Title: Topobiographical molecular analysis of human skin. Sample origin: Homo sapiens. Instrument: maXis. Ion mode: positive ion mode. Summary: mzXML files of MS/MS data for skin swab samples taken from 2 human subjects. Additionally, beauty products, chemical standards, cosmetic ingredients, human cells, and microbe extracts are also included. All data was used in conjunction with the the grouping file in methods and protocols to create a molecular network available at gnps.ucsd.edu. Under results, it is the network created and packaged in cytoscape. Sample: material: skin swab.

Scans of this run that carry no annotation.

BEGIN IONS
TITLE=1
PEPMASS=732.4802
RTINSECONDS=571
117.085 6
129.987 6
243.942 7
279.223 6
366.130 6
379.302 5
390.245 5
520.411 5
565.807 7
566.157 6
627.238 6
633.923 7
685.010 6
698.486 100
698.585 6
698.987 61
699.487 34
699.995 19
709.487 7
730.045 14
730.533 10
732.471 21
END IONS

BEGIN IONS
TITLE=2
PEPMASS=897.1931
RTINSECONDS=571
115.110 96
116.112 34
117.091 85
173.150 55
175.131 32
214.152 32
231.191 59
233.174 82
234.177 32
289.232 30
349.266 32
546.644 31
697.477 68
698.489 100
698.996 82
699.487 69
699.982 68
732.465 30
809.648 38
814.568 46
869.769 42
893.642 31
END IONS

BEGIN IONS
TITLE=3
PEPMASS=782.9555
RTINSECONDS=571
356.996 3
608.160 3
631.517 3
698.486 100
698.988 61
699.488 42
699.989 16
700.486 5
706.461 6
706.973 4
717.439 3
775.269 3
778.006 4
779.584 3
779.918 7
780.570 4
781.036 3
781.092 5
END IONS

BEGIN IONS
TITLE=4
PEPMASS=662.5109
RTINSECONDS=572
115.080 20
115.110 50
117.088 54
173.153 48
175.133 20
231.194 30
233.170 34
270.223 20
271.218 21
298.739 32
359.944 29
559.413 21
619.464 22
656.157 62
656.496 53
657.001 44
657.821 52
658.474 42
658.836 21
659.466 43
659.986 39
662.508 100
END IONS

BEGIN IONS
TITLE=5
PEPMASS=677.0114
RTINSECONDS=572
115.074 8
115.111 27
117.090 21
173.152 100
174.156 9
175.133 23
231.193 37
232.188 6
233.173 38
261.210 8
289.238 11
290.240 7
291.215 14
337.102 13
349.258 23
365.134 30
407.301 10
465.340 17
466.339 7
523.383 12
532.380 7
581.420 8
END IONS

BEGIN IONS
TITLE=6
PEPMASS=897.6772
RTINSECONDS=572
115.110 19
117.091 79
173.153 30
196.072 19
231.192 19
233.168 52
289.234 20
291.225 23
330.892 21
429.274 22
565.416 23
621.396 22
698.481 31
698.987 68
699.487 78
699.994 27
735.520 22
833.566 20
846.381 19
895.008 20
895.669 24
897.682 100
END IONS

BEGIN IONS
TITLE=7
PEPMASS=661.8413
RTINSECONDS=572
115.110 33
116.114 14
117.088 29
173.157 42
174.154 18
230.939 14
269.717 21
298.735 17
356.767 25
479.334 14
487.326 19
655.988 16
656.497 31
656.829 16
657.812 33
658.143 18
658.486 30
658.967 33
659.479 20
659.807 16
660.341 17
661.837 100
END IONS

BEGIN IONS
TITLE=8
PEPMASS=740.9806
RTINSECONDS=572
115.073 9
159.130 10
161.132 8
205.125 8
297.280 8
351.216 9
384.298 8
539.902 11
698.483 100
698.983 38
699.491 26
699.986 11
706.461 11
706.978 20
707.997 10
714.509 8
715.439 8
737.556 8
738.065 8
739.110 11
739.169 9
740.972 39
END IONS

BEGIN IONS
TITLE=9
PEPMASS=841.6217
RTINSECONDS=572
117.090 19
173.151 36
175.132 10
214.161 8
231.198 14
249.209 8
259.898 6
407.307 8
413.313 8
697.462 7
698.489 15
698.986 8
706.966 7
742.470 7
832.602 7
838.274 7
838.639 63
839.141 100
839.397 7
839.634 77
839.924 8
841.617 93
END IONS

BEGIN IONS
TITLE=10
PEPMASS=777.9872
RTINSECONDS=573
108.087 5
115.074 12
173.149 5
215.160 5
349.270 5
401.252 5
693.524 9
694.037 16
694.533 5
694.614 5
696.007 39
696.505 27
698.484 100
698.988 91
699.486 39
707.976 5
737.527 5
775.054 10
775.558 20
775.961 7
776.055 9
776.455 6
END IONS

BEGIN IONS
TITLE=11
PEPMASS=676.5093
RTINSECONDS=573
115.075 16
115.112 38
116.114 10
117.091 19
159.140 13
173.153 100
174.154 26
175.134 20
231.154 11
231.195 62
232.198 11
233.174 30
273.197 10
289.236 17
291.218 20
337.103 28
349.257 21
350.254 10
365.135 35
465.348 13
523.372 16
676.512 12
END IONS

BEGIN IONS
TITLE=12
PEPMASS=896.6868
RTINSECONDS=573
99.077 7
115.113 21
117.092 15
173.153 40
174.156 11
175.132 12
185.141 8
231.193 14
233.172 11
255.231 6
269.728 6
273.200 11
291.213 6
311.224 6
482.371 7
698.489 12
698.687 6
815.575 6
892.053 7
893.895 7
894.343 9
896.679 100
END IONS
